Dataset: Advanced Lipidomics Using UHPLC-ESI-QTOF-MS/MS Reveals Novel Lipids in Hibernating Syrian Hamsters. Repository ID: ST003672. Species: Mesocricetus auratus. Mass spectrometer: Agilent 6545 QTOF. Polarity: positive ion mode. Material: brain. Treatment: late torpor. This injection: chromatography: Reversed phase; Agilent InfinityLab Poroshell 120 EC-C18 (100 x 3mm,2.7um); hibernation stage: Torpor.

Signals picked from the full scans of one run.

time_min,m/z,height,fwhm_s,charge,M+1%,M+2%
10.59,753.548,6.1e3,12,1,44,15
10.59,802.676,5.7e3,12,1,58,16
10.61,789.613,3.9e3,12,1,61,16
10.62,605.550,2.7e3,13,1,51,25
10.62,106.966,1.8e3,66,-,-,-
10.62,850.674,1.4e3,12,1,56,-
10.62,742.619,1.2e3,13,1,64,-
10.62,178.126,1.1e3,53,-,-,-
10.62,162.113,8.6e2,112,-,-,-
10.64,828.692,3.7e3,12,1,56,16
10.64,764.599,1.5e3,11,1,61,-
10.64,952.613,8.7e2,13,1,65,-
10.66,176.139,9.6e2,111,-,-,-
10.66,286.232,8.2e2,108,-,-,-
10.66,731.559,7.4e2,13,-,-,-
10.74,636.603,2.1e3,13,1,47,18
10.76,190.941,2.4e3,59,-,-,-
10.76,148.954,1.0e3,62,-,-,-
10.76,316.234,9.6e2,109,-,-,-
10.77,633.581,1.2e3,12,-,-,-
10.77,228.178,8.8e2,102,-,-,-
10.77,498.488,7.7e2,13,-,-,-
10.77,100.112,7.5e2,13,-,-,-
10.79,832.652,1.5e3,17,-,-,-
10.79,164.925,1.2e3,44,-,-,-
10.79,152.107,8.1e2,115,-,-,-
10.81,742.572,1.3e3,15,1,57,-
10.81,226.134,9.5e2,55,-,-,-
10.81,135.044,8.6e2,68,-,-,-
10.82,796.582,2.2e3,18,1,56,23
10.82,164.128,1.6e3,110,-,-,-
10.84,752.558,3.5e3,12,-,-,-
10.84,676.527,2.0e3,13,1,50,-
10.86,128.954,5.7e3,84,-,-,-
10.89,188.968,1.2e3,60,-,-,-
10.91,198.993,1.1e3,75,-,-,-
10.92,815.634,1.7e3,20,1,73,-
10.92,339.289,9.4e2,16,-,-,-
10.92,902.525,8.0e2,14,-,-,-
10.96,820.522,2.9e3,12,1,48,15
10.96,796.666,1.7e3,11,1,51,-
10.96,815.679,1.0e3,12,-,-,-
10.96,595.531,7.4e2,18,-,-,-
10.97,798.540,5.2e3,12,1,50,18
10.99,834.609,9.9e2,21,-,-,-
10.99,938.597,8.3e2,10,1,70,-
11.01,812.616,4.2e3,15,1,56,21
11.01,836.615,2.6e3,12,1,55,-
11.01,814.677,2.1e3,9,-,-,-
11.01,836.656,1.3e3,10,1,53,-
11.04,357.147,8.4e2,35,-,-,-
11.06,800.618,1.8e3,17,-,-,-
11.09,770.604,3.9e3,16,1,52,-
11.09,786.681,3.7e3,9,1,49,14
11.09,732.552,2.3e3,14,1,67,-
11.09,808.663,1.3e3,10,1,52,-
11.11,608.608,1.1e3,23,1,51,-
11.11,910.602,9.1e2,8,1,53,-
11.12,834.679,5.3e3,9,1,56,17
11.12,892.654,2.9e3,9,1,49,25
11.12,936.617,2.9e3,10,1,62,30
11.12,443.345,1.1e3,71,-,-,-
11.14,658.538,1.7e3,15,1,51,-
11.14,828.511,1.5e3,12,1,52,-
11.14,699.564,1.3e3,12,1,57,-
11.14,1018.619,1.0e3,8,1,56,-
11.14,325.228,8.3e2,100,-,-,-
11.16,805.579,1.8e3,13,1,55,-
11.16,801.621,1.1e3,17,-,-,-
11.16,850.590,1.1e3,13,-,-,-
11.16,934.454,8.5e2,9,-,-,-
11.17,393.296,7.9e2,20,-,-,-
11.19,461.286,1.6e3,64,-,-,-
11.19,371.163,8.7e2,63,-,-,-
11.21,898.596,1.4e3,8,1,58,-
11.21,419.275,8.6e2,34,-,-,-
11.21,922.541,7.8e2,6,-,-,-
11.22,816.589,2.5e3,7,1,53,-
11.22,592.566,2.1e3,8,1,59,-
11.22,892.608,1.7e3,8,1,53,-
11.22,841.650,1.3e3,11,1,51,-
11.22,879.590,1.2e3,10,1,61,-
11.22,852.571,1.2e3,9,1,49,57
11.22,912.679,1.1e3,8,-,-,-
11.22,652.599,8.8e2,6,-,-,-
11.22,942.545,7.9e2,7,-,-,-
11.24,810.586,6.1e3,6,1,50,-
11.24,610.577,2.7e3,7,1,38,-
11.24,816.553,2.3e3,4,1,66,-
11.24,852.621,1.8e3,6,1,52,-
11.24,838.536,1.2e3,7,1,67,-
11.24,462.290,7.4e2,29,-,-,-
11.26,838.627,1.9e3,7,1,46,-
11.26,430.292,9.8e2,21,-,-,-
11.26,645.497,8.8e2,25,-,-,-
11.27,409.321,4.8e3,11,1,27,12
11.27,778.575,2.4e3,7,-,-,-
11.27,842.605,1.9e3,8,1,57,-
11.27,618.578,1.7e3,6,1,58,-
11.27,444.308,1.2e3,22,-,-,-
11.27,770.631,1.1e3,16,-,-,-
11.27,458.324,8.8e2,17,-,-,-
11.27,758.568,7.5e2,8,-,-,-
11.29,836.601,5.1e3,7,1,49,-
11.29,902.629,4.0e3,8,1,53,19
11.29,636.592,2.0e3,8,1,55,-
11.29,918.623,1.2e3,8,1,59,-
11.29,878.586,9.2e2,5,-,-,-
11.29,905.606,8.8e2,7,-,-,-
11.29,924.610,8.4e2,4,-,-,-
11.29,355.368,7.9e2,42,-,-,-
11.31,705.562,2.0e3,9,-,-,-
11.31,854.525,1.6e3,9,-,-,-
11.31,584.525,1.3e3,12,1,51,-
11.31,666.637,1.2e3,14,-,-,-
11.31,824.696,1.2e3,5,-,-,-
11.31,685.619,8.9e2,7,-,-,-
11.31,742.608,8.2e2,9,-,-,-
11.31,711.589,7.9e2,16,-,-,-
11.32,726.539,1.2e3,11,1,57,-
11.32,549.490,9.9e2,10,-,-,-
11.32,234.185,9.0e2,114,-,-,-
11.32,960.469,7.8e2,6,-,-,-
11.32,765.578,7.3e2,12,-,-,-
11.34,796.522,4.0e3,7,1,50,19
11.34,878.526,1.2e3,7,1,61,-
11.34,692.517,1.2e3,5,-,-,-
11.34,530.529,1.0e3,5,-,-,-
11.36,670.535,4.1e3,6,1,43,-
11.36,667.667,3.2e3,5,1,54,-
11.36,686.531,1.9e3,5,-,-,-
11.36,725.676,1.7e3,8,1,56,-
11.36,711.661,1.6e3,6,1,54,-
11.36,639.634,1.5e3,5,-,-,-
11.36,610.516,1.4e3,6,1,60,-
11.36,744.554,1.3e3,10,1,56,-
11.36,739.691,1.2e3,5,-,-,-
11.36,611.606,1.2e3,6,-,-,-
11.36,776.479,1.1e3,5,-,-,-
11.36,653.652,1.0e3,5,-,-,-
11.36,673.517,1.0e3,6,-,-,-
11.36,768.534,8.8e2,4,-,-,-
11.36,695.702,8.6e2,5,-,-,-
11.36,782.568,8.2e2,10,1,77,-
11.36,714.574,7.4e2,13,-,-,-
11.37,495.479,7.9e2,27,-,-,-
11.39,388.394,3.1e3,420,-,-,-
11.39,391.350,2.1e3,54,-,-,-
11.39,744.630,9.3e2,6,-,-,-
11.39,313.274,7.4e2,5,-,-,-
11.41,639.496,4.4e3,7,1,50,18
11.41,863.622,4.0e3,9,1,54,18
11.41,596.576,1.5e3,11,-,-,-
11.41,803.602,1.3e3,6,1,73,-
11.41,675.565,1.1e3,5,-,-,-
11.41,802.687,7.4e2,5,-,-,-
11.42,634.540,5.7e3,7,1,49,-
11.42,496.421,4.6e3,418,-,-,-
11.42,104.107,2.7e3,16,-,-,-
11.42,513.420,2.1e3,417,-,-,-
11.42,377.330,1.8e3,418,-,-,-
11.42,783.101,1.5e3,5,-,-,-
11.42,870.668,1.4e3,7,-,-,-
11.42,427.387,1.1e3,25,-,-,-
11.42,528.437,8.1e2,26,-,-,-
11.42,398.233,7.6e2,43,-,-,-
11.42,336.311,7.4e2,42,-,-,-
11.44,817.693,2.8e3,9,1,47,-
11.44,842.541,2.4e3,7,1,66,51
11.44,1524.192,1.9e3,4,1,113,-
11.44,655.471,1.7e3,6,-,-,-
11.44,948.588,1.6e3,8,1,52,-
11.44,972.530,1.6e3,6,1,67,-
11.44,930.543,1.6e3,7,-,-,-
11.44,964.584,1.3e3,6,-,-,-
11.44,622.587,1.3e3,5,-,-,-
11.44,399.354,1.1e3,44,-,-,-
11.44,809.635,8.6e2,6,-,-,-
11.46,896.684,4.9e3,6,1,61,-
11.46,869.560,4.5e3,12,-,-,-
11.46,609.593,2.1e3,7,1,48,-
11.46,285.335,9.6e2,36,-,-,-
11.46,228.195,9.3e2,52,-,-,-
11.46,836.690,8.3e2,7,-,-,-
11.46,485.439,7.4e2,31,-,-,-
11.47,928.644,1.5e3,5,-,-,-
11.47,1608.231,1.4e3,6,1,99,-
11.47,405.368,1.3e3,39,-,-,-
11.47,662.607,1.1e3,5,-,-,-
11.49,862.620,3.7e3,6,-,-,-
11.49,798.093,3.5e3,7,-,-,-
11.49,594.351,2.1e3,5,-,-,-
11.49,540.303,1.8e3,6,-,-,-
11.49,818.637,1.6e3,7,-,-,-
11.49,742.616,1.1e3,12,-,-,-
11.51,770.569,5.1e3,6,1,49,-
11.51,1550.207,2.9e3,6,1,93,47
11.51,860.616,2.1e3,8,1,62,-
11.51,898.697,2.1e3,7,1,46,-
11.51,755.578,1.6e3,7,-,-,-
